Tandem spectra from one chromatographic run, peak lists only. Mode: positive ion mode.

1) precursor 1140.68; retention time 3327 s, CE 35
{"mass_to_charge": [1010.51,1053.62,1081.62,1082.64,1083.55,1084.61,1111.68,1121.70,1122.70,1123.74], "int": [5,4,100,50,22,7,3,40,21,10]}

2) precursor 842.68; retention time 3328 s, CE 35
{"mass_to_charge": [615.79,644.59,662.62,663.54,680.57,681.66,824.10], "int": [1,1,12,1,100,5,2]}

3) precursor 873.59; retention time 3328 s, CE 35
{"mass_to_charge": [533.33,534.36,535.36,561.31,592.23,593.34,594.38,595.38], "int": [57,20,4,2,16,100,39,7]}

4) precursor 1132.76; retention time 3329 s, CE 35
{"mass_to_charge": [665.42,859.47,892.48,1043.34,1083.55,1100.86,1101.51,1102.49], "int": [5,1,2,6,1,5,100,1]}

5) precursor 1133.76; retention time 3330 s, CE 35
{"mass_to_charge": [665.20,892.39,893.63,1043.62,1044.67,1101.47,1102.50], "int": [2,2,1,3,1,100,43]}

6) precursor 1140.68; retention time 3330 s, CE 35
{"mass_to_charge": [1010.72,1054.73,1081.68,1082.69,1083.69,1084.76,1121.71,1122.69,1123.68,1124.70], "int": [7,6,100,73,30,10,42,29,9,5]}

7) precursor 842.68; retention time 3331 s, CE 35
{"mass_to_charge": [644.67,662.58,663.55,680.52,681.66,824.61], "int": [1,9,2,100,7,2]}

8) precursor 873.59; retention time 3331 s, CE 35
{"mass_to_charge": [533.37,534.33,535.33,561.29,592.40,593.40,594.36,595.33,596.47], "int": [52,20,4,2,18,100,36,7,1]}

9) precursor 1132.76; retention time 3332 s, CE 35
{"mass_to_charge": [665.35,1043.38,1083.74,1101.45,1102.39], "int": [3,5,2,100,4]}

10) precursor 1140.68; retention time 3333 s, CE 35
{"mass_to_charge": [1010.42,1053.73,1054.70,1081.61,1082.64,1083.73,1084.71,1121.71,1122.67,1123.75], "int": [5,4,3,100,58,22,5,42,24,10]}

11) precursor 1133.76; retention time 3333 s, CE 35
{"mass_to_charge": [665.27,666.47,1043.44,1044.48,1083.63,1101.52,1102.58], "int": [2,1,4,2,2,100,45]}

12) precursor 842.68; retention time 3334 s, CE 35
{"mass_to_charge": [662.70,680.50,681.65,824.54], "int": [12,100,6,1]}

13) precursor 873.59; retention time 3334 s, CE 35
{"mass_to_charge": [533.38,534.41,535.43,561.35,592.41,593.36,594.33,595.38], "int": [57,24,4,2,22,100,38,7]}

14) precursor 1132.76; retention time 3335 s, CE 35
{"mass_to_charge": [665.32,1043.38,1083.76,1101.45,1102.57], "int": [4,5,3,100,3]}

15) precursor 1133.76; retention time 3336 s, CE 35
{"mass_to_charge": [665.36,892.49,1043.41,1044.52,1083.81,1101.53,1102.50], "int": [2,1,2,2,1,100,41]}

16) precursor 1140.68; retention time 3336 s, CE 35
{"mass_to_charge": [1011.65,1081.67,1082.70,1083.66,1084.69,1111.63,1121.67,1122.60,1123.73,1124.77], "int": [4,100,54,24,5,4,35,21,9,4]}

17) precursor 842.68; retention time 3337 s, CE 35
{"mass_to_charge": [662.18,662.82,663.54,680.50,681.57,824.71], "int": [2,13,2,100,8,2]}

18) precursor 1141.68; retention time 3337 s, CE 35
{"mass_to_charge": [1010.52,1053.71,1081.67,1082.64,1083.69,1084.62,1121.68,1122.66,1123.72,1124.78], "int": [5,4,100,66,32,8,42,30,11,4]}

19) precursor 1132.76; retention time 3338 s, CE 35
{"mass_to_charge": [665.48,892.27,1043.49,1083.79,1101.46,1102.50], "int": [3,2,4,1,100,3]}

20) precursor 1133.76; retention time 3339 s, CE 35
{"mass_to_charge": [665.32,892.45,1043.65,1044.55,1083.58,1084.70,1101.49,1102.48], "int": [2,1,3,2,1,2,100,54]}

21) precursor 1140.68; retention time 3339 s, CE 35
{"mass_to_charge": [1010.60,1011.75,1053.56,1081.65,1082.66,1083.62,1084.74,1121.64,1122.71,1123.68], "int": [5,3,4,100,53,20,4,38,23,9]}

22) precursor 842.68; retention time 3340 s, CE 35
{"mass_to_charge": [644.75,662.55,663.54,680.50,681.54,824.45,825.87], "int": [1,12,1,100,7,1,1]}

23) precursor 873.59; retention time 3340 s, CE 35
{"mass_to_charge": [533.36,534.40,535.43,561.44,562.45,592.56,593.39,594.41,595.42], "int": [60,23,5,2,1,33,100,41,8]}

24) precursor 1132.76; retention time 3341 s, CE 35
{"mass_to_charge": [665.18,688.15,859.41,1043.54,1083.63,1101.38,1102.55], "int": [4,1,1,4,2,100,5]}

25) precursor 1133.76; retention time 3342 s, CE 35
{"mass_to_charge": [665.41,666.43,892.38,1043.43,1044.57,1083.68,1101.48,1102.50,1103.54], "int": [2,1,1,1,2,3,100,52,1]}

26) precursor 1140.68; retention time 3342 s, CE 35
{"mass_to_charge": [1010.62,1053.45,1081.69,1082.67,1083.66,1084.72,1111.69,1121.68,1122.66,1123.74], "int": [4,3,100,59,19,6,5,44,18,10]}

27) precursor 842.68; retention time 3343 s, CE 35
{"mass_to_charge": [662.69,663.67,680.52,681.66,824.28], "int": [10,1,100,3,3]}

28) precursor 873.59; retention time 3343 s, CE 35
{"mass_to_charge": [533.35,534.34,535.31,561.39,592.35,593.36,594.34,595.39,596.29], "int": [55,21,4,2,16,100,36,6,1]}

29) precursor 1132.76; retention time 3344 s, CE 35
{"mass_to_charge": [665.41,859.07,892.54,1043.40,1083.41,1101.49,1102.57], "int": [3,1,1,4,2,100,4]}

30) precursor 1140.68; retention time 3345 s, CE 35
{"mass_to_charge": [1011.57,1053.64,1081.67,1082.67,1083.64,1084.65,1111.69,1121.64,1122.69,1123.80], "int": [4,3,100,55,24,5,4,37,20,9]}

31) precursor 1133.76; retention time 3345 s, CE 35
{"mass_to_charge": [665.40,892.32,1043.73,1044.49,1101.44,1102.55], "int": [3,1,2,2,100,47]}

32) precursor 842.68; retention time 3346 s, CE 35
{"mass_to_charge": [644.41,662.51,663.60,680.54,681.66], "int": [1,11,2,100,3]}

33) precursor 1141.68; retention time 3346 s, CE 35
{"mass_to_charge": [1010.63,1053.61,1081.63,1082.68,1083.68,1084.74,1112.77,1121.68,1122.73,1123.77], "int": [3,4,100,65,26,7,3,39,23,9]}

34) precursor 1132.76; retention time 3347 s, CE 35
{"mass_to_charge": [665.35,1043.37,1101.45,1102.38], "int": [4,3,100,5]}

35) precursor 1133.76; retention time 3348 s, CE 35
{"mass_to_charge": [665.50,1043.29,1044.41,1083.90,1101.47,1102.46], "int": [1,2,3,2,100,47]}

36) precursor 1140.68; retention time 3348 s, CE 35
{"mass_to_charge": [1010.56,1053.58,1081.04,1081.64,1082.68,1083.68,1084.72,1121.67,1122.65,1123.74], "int": [4,4,5,100,64,25,6,38,28,12]}

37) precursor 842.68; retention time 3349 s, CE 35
{"mass_to_charge": [662.62,663.70,680.50,681.44], "int": [10,2,100,6]}

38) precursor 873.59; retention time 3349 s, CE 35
{"mass_to_charge": [533.40,534.40,535.32,561.28,591.69,592.56,593.37,594.34,595.38,596.43], "int": [58,22,5,1,1,28,100,41,8,1]}

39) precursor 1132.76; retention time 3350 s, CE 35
{"mass_to_charge": [665.46,892.51,1043.31,1083.71,1101.51,1102.62], "int": [3,3,4,1,100,1]}

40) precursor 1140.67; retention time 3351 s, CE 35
{"mass_to_charge": [1010.60,1081.68,1082.71,1083.72,1084.76,1111.75,1121.65,1122.68,1123.70,1124.77], "int": [5,100,52,22,4,2,31,19,8,2]}

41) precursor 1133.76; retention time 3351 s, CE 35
{"mass_to_charge": [892.46,1043.62,1044.53,1083.84,1101.48,1102.55], "int": [2,4,1,1,100,50]}

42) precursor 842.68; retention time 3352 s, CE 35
{"mass_to_charge": [662.63,663.67,680.52,681.36,824.58], "int": [14,1,100,11,2]}

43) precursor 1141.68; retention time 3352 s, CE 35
{"mass_to_charge": [1010.73,1053.56,1081.65,1082.66,1083.70,1084.66,1121.65,1122.70,1123.69,1124.76], "int": [5,3,100,61,25,7,38,24,8,4]}

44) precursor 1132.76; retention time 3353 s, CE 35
{"mass_to_charge": [665.41,892.54,1043.45,1044.28,1101.48,1102.55], "int": [4,3,5,1,100,4]}

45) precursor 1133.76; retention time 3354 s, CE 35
{"mass_to_charge": [665.46,666.39,892.30,1043.61,1044.54,1084.85,1101.46,1102.51], "int": [3,1,2,3,3,1,100,47]}

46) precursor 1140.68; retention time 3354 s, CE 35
{"mass_to_charge": [1010.73,1053.68,1054.73,1081.62,1082.65,1083.64,1084.72,1121.72,1122.72,1123.72], "int": [4,2,3,100,55,26,8,35,18,10]}

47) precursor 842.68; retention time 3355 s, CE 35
{"mass_to_charge": [662.61,680.49,681.44,832.17], "int": [11,100,10,1]}

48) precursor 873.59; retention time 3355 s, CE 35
{"mass_to_charge": [533.41,534.43,535.43,561.28,565.36,592.32,593.40,594.40,595.40,596.33], "int": [55,21,5,2,1,17,100,39,6,1]}

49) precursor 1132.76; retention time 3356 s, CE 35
{"mass_to_charge": [665.43,892.30,1043.44,1083.55,1101.40,1102.60], "int": [3,2,4,2,100,3]}

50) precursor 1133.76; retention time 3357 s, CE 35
{"mass_to_charge": [666.41,892.38,1043.43,1044.60,1083.50,1084.78,1101.44,1102.50], "int": [1,1,5,2,1,1,100,52]}

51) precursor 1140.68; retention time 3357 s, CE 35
{"mass_to_charge": [1010.59,1053.73,1081.63,1082.65,1083.71,1084.74,1111.67,1121.66,1122.71,1123.76], "int": [6,4,100,59,26,5,3,34,17,8]}

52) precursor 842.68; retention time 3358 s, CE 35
{"mass_to_charge": [533.47,644.61,662.59,680.52,681.48,824.67], "int": [1,1,12,100,7,2]}

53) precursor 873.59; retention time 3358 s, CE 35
{"mass_to_charge": [533.34,534.37,535.35,561.39,592.52,593.39,594.37,595.41,596.38], "int": [47,22,4,1,17,100,34,8,1]}

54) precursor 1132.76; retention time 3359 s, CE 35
{"mass_to_charge": [665.39,892.56,1043.48,1083.71,1101.43,1102.48], "int": [2,2,5,1,100,4]}

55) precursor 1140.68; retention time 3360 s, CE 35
{"mass_to_charge": [1010.65,1053.70,1080.94,1081.66,1082.66,1083.72,1084.77,1121.73,1122.72,1123.71], "int": [5,4,3,100,63,22,5,42,20,7]}

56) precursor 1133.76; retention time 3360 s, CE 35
{"mass_to_charge": [665.29,892.41,1043.37,1044.55,1101.50,1102.53,1103.45], "int": [2,2,3,2,100,48,1]}

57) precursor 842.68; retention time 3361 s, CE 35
{"mass_to_charge": [644.47,662.65,663.67,680.55,681.70,810.46,824.67], "int": [2,12,2,100,4,1,2]}

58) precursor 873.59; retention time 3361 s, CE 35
{"mass_to_charge": [533.36,534.39,535.39,561.39,592.33,593.36,594.35,595.50,596.56], "int": [54,21,4,2,15,100,34,8,1]}

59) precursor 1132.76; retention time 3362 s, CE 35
{"mass_to_charge": [665.46,892.38,1043.39,1083.60,1101.50,1102.58], "int": [3,2,5,3,100,4]}

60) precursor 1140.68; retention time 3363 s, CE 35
{"mass_to_charge": [1010.65,1081.01,1081.66,1082.64,1083.66,1084.81,1111.84,1121.62,1122.69,1123.75], "int": [6,12,100,52,23,10,4,37,26,11]}

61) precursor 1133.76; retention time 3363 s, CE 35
{"mass_to_charge": [665.40,892.65,893.48,1043.40,1044.50,1083.51,1084.64,1100.90,1101.50,1102.62], "int": [3,1,2,2,2,2,2,4,100,51]}

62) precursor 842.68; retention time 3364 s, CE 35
{"mass_to_charge": [626.98,644.77,662.16,662.76,663.75,680.60,681.62,752.44,818.41], "int": [2,2,3,13,2,100,4,1,1]}

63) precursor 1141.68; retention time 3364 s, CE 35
{"mass_to_charge": [1010.59,1053.57,1081.63,1082.67,1083.69,1084.74,1121.67,1122.70,1123.69,1124.90], "int": [4,4,100,63,24,7,35,28,9,2]}

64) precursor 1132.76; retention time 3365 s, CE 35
{"mass_to_charge": [665.46,892.17,1043.40,1083.68,1101.45,1102.24], "int": [2,2,5,3,100,1]}

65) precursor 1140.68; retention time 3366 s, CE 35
{"mass_to_charge": [1010.63,1011.67,1081.66,1082.62,1083.63,1084.58,1112.78,1121.65,1122.75,1123.67], "int": [5,3,100,57,22,8,3,37,23,8]}

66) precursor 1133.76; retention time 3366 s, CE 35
{"mass_to_charge": [665.42,1043.38,1101.48,1102.47], "int": [2,4,100,45]}

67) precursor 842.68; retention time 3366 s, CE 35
{"mass_to_charge": [292.25,662.70,680.43,681.58], "int": [1,9,100,5]}

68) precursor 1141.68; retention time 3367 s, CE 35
{"mass_to_charge": [1010.57,1053.68,1081.66,1082.64,1083.69,1084.76,1121.71,1122.73,1123.74,1124.69], "int": [4,3,100,58,23,5,34,21,9,3]}

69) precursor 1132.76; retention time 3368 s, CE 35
{"mass_to_charge": [665.47,1043.39,1083.43,1101.43,1102.48], "int": [4,6,2,100,2]}

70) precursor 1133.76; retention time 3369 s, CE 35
{"mass_to_charge": [665.44,1043.61,1083.54,1101.45,1102.45], "int": [1,2,1,100,40]}

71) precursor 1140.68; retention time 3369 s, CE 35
{"mass_to_charge": [1011.60,1053.61,1081.63,1082.64,1083.65,1084.71,1111.72,1121.67,1122.71,1123.70], "int": [4,5,100,54,21,7,4,44,25,11]}

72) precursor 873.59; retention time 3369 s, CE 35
{"mass_to_charge": [533.31,534.35,535.44,561.26,592.33,593.36,594.33,595.36], "int": [47,21,5,2,16,100,30,9]}

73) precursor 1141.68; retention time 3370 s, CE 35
{"mass_to_charge": [1010.55,1011.60,1081.62,1082.70,1083.62,1084.65,1121.71,1122.69,1123.71,1124.81], "int": [6,5,100,64,28,7,36,22,11,4]}

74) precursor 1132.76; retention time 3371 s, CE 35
{"mass_to_charge": [665.45,892.32,1043.56,1101.45,1102.47], "int": [3,1,3,100,2]}

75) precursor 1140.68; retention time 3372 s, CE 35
{"mass_to_charge": [1010.52,1053.56,1081.64,1082.66,1083.63,1084.79,1111.55,1121.65,1122.67,1123.68], "int": [4,4,100,56,23,7,6,34,21,11]}

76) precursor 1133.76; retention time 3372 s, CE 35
{"mass_to_charge": [665.33,666.60,893.50,1043.53,1044.41,1101.50,1102.49], "int": [1,2,1,3,2,100,49]}

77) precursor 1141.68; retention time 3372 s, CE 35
{"mass_to_charge": [1010.55,1081.65,1082.67,1083.61,1084.60,1111.76,1121.63,1122.70,1123.66,1124.75], "int": [3,100,65,24,8,4,36,22,7,4]}

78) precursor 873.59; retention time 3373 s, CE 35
{"mass_to_charge": [533.36,534.37,535.50,561.41,592.57,593.37,594.34,595.30], "int": [57,21,4,3,21,100,36,9]}

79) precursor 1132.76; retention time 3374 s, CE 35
{"mass_to_charge": [665.39,892.62,1043.44,1083.64,1101.43,1102.32], "int": [2,1,5,2,100,3]}

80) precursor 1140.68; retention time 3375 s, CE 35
{"mass_to_charge": [1010.66,1011.78,1053.68,1081.67,1082.70,1083.74,1084.78,1121.68,1122.69,1123.82], "int": [3,3,3,100,54,25,6,37,22,8]}

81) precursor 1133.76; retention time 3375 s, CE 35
{"mass_to_charge": [665.34,666.45,892.53,893.43,1043.45,1044.38,1083.78,1101.51,1102.53], "int": [2,1,1,1,5,1,1,100,52]}

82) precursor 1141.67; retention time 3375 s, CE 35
{"mass_to_charge": [1010.69,1053.60,1081.65,1082.67,1083.67,1084.70,1121.72,1122.65,1123.63,1124.67], "int": [3,3,100,60,24,6,39,21,9,4]}

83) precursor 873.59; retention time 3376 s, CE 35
{"mass_to_charge": [533.38,534.34,535.40,561.38,592.52,593.38,594.31,595.33], "int": [53,24,5,2,25,100,38,8]}

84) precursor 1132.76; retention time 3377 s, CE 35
{"mass_to_charge": [665.40,892.40,1043.44,1083.74,1101.43,1102.50], "int": [2,2,5,1,100,2]}

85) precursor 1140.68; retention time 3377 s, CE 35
{"mass_to_charge": [1010.77,1053.64,1081.64,1082.65,1083.63,1084.74,1121.64,1122.60,1123.69,1124.74], "int": [3,4,100,54,21,6,38,24,9,2]}

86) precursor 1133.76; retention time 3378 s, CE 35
{"mass_to_charge": [665.36,666.42,893.44,1043.32,1044.36,1101.48,1102.52], "int": [1,1,2,3,4,100,53]}

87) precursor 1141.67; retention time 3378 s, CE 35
{"mass_to_charge": [1010.62,1053.68,1081.65,1082.68,1083.74,1084.74,1121.70,1122.70,1123.57,1124.65], "int": [3,3,100,65,23,7,44,28,11,6]}

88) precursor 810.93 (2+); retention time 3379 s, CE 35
{"mass_to_charge": [665.80,680.07,681.06,722.71,736.72,737.57,788.16,1164.63,1165.64,1221.51], "int": [11,58,19,10,100,23,18,16,11,11]}

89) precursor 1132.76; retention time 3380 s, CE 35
{"mass_to_charge": [665.40,892.38,1043.55,1101.49,1102.44], "int": [2,1,4,100,4]}

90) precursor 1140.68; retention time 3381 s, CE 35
{"mass_to_charge": [1010.59,1011.45,1053.73,1081.63,1082.66,1083.68,1084.63,1121.68,1122.72,1123.62], "int": [5,3,3,100,63,25,7,44,24,11]}

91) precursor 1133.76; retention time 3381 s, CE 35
{"mass_to_charge": [665.23,892.41,1043.69,1044.75,1101.46,1102.59,1103.54], "int": [3,2,2,2,100,51,1]}

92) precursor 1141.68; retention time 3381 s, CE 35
{"mass_to_charge": [1010.68,1011.70,1053.72,1081.63,1082.64,1083.66,1084.70,1121.64,1122.70,1123.70], "int": [5,4,4,100,60,29,5,34,23,7]}

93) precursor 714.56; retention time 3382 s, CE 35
{"mass_to_charge": [516.66,534.46,552.22,572.51,573.35,600.97,601.69,610.10,696.44,697.45], "int": [1,13,2,1,3,1,1,1,100,6]}

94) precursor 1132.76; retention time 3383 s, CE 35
{"mass_to_charge": [665.13,892.43,1043.36,1083.60,1101.49,1102.60], "int": [4,2,3,3,100,4]}

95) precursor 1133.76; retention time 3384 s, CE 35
{"mass_to_charge": [665.41,666.51,1043.55,1044.58,1101.45,1102.45,1103.38], "int": [2,1,4,2,100,44,1]}

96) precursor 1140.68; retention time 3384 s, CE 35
{"mass_to_charge": [1010.65,1081.70,1082.72,1083.65,1084.76,1111.70,1121.70,1122.67,1123.72,1124.82], "int": [3,100,60,22,5,4,41,20,9,4]}

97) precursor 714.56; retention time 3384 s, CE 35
{"mass_to_charge": [516.59,534.49,552.50,573.51,574.52,696.39,697.43], "int": [2,14,1,3,3,100,4]}

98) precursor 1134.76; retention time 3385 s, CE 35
{"mass_to_charge": [666.22,1044.15,1044.94,1084.51,1101.48,1102.48,1103.47], "int": [2,3,2,3,100,99,29]}

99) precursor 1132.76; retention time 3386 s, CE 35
{"mass_to_charge": [665.47,892.48,1043.47,1083.68,1101.48], "int": [3,2,4,1,100]}

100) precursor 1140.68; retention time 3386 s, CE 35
{"mass_to_charge": [1010.63,1053.51,1081.62,1082.66,1083.65,1084.74,1111.76,1121.65,1122.71,1123.72], "int": [4,3,100,48,20,4,3,32,18,8]}

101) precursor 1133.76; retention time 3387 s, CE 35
{"mass_to_charge": [666.34,892.36,1043.49,1083.73,1101.44,1102.55], "int": [1,1,4,2,100,51]}

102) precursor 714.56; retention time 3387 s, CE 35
{"mass_to_charge": [516.47,534.45,551.96,573.50,574.49,696.34,697.41], "int": [4,20,2,2,1,100,4]}

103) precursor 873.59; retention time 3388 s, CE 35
{"mass_to_charge": [533.38,534.38,535.33,561.42,562.43,592.44,593.39,594.38,595.42,596.37], "int": [58,18,4,2,1,22,100,42,8,1]}

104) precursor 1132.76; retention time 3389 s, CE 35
{"mass_to_charge": [665.39,859.61,892.52,1043.54,1083.70,1100.89,1101.50,1102.56], "int": [2,1,2,5,1,5,100,4]}

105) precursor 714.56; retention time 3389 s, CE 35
{"mass_to_charge": [516.41,534.02,534.63,551.99,573.41,696.41,697.45], "int": [1,5,9,2,3,100,3]}

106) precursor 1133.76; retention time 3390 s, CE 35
{"mass_to_charge": [665.34,892.34,1043.47,1044.57,1083.77,1084.60,1101.46,1102.51], "int": [1,2,4,4,1,1,100,42]}

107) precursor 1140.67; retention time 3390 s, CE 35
{"mass_to_charge": [1010.64,1053.62,1081.65,1082.65,1083.61,1084.63,1111.63,1121.64,1122.64,1123.79], "int": [4,5,100,58,19,6,4,42,23,7]}

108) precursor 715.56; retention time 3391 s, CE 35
{"mass_to_charge": [262.68,516.41,534.44,535.48,552.23,553.30,573.47,695.74,696.37,697.39], "int": [1,2,16,5,2,1,5,2,100,41]}

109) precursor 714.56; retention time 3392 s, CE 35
{"mass_to_charge": [262.28,516.51,534.40,552.13,573.37,696.40,697.43], "int": [1,3,13,2,2,100,6]}

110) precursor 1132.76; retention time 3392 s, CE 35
{"mass_to_charge": [665.39,892.46,1043.43,1083.79,1100.87,1101.49,1102.52], "int": [4,3,4,2,5,100,3]}

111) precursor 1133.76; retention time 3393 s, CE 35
{"mass_to_charge": [665.28,892.44,893.30,1043.56,1044.42,1084.55,1101.44,1102.49], "int": [2,2,1,2,1,1,100,46]}

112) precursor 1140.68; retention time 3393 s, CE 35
{"mass_to_charge": [1010.52,1053.64,1081.61,1082.68,1083.65,1084.75,1121.65,1122.61,1123.70,1124.60], "int": [5,3,100,61,16,6,42,19,8,3]}

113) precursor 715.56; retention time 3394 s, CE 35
{"mass_to_charge": [516.74,534.38,535.48,552.13,573.49,696.41,697.44,698.33], "int": [1,17,4,4,3,100,38,1]}

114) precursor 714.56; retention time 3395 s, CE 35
{"mass_to_charge": [516.51,534.37,551.98,696.41,697.35], "int": [3,15,2,100,2]}

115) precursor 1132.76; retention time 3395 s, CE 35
{"mass_to_charge": [665.29,892.10,1043.59,1083.84,1101.47,1102.37], "int": [3,2,6,1,100,4]}

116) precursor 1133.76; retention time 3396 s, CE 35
{"mass_to_charge": [665.28,859.48,892.51,1043.55,1044.56,1101.48,1102.53], "int": [2,1,2,3,2,100,44]}

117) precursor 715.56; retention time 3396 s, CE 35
{"mass_to_charge": [516.75,534.40,535.41,552.14,573.55,696.43,697.43], "int": [2,17,6,5,2,100,38]}

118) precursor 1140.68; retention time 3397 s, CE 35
{"mass_to_charge": [1010.32,1053.73,1054.57,1081.63,1082.68,1083.68,1084.58,1121.68,1122.70,1123.74], "int": [3,3,3,100,55,21,6,37,24,9]}

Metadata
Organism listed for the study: Solanum melongena
MS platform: LTQ-FT (Thermo Fisher Scientific)
Sample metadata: organism: Solanum melongena; cultivar: Senryounigou; tissue: flesh of fruit
Data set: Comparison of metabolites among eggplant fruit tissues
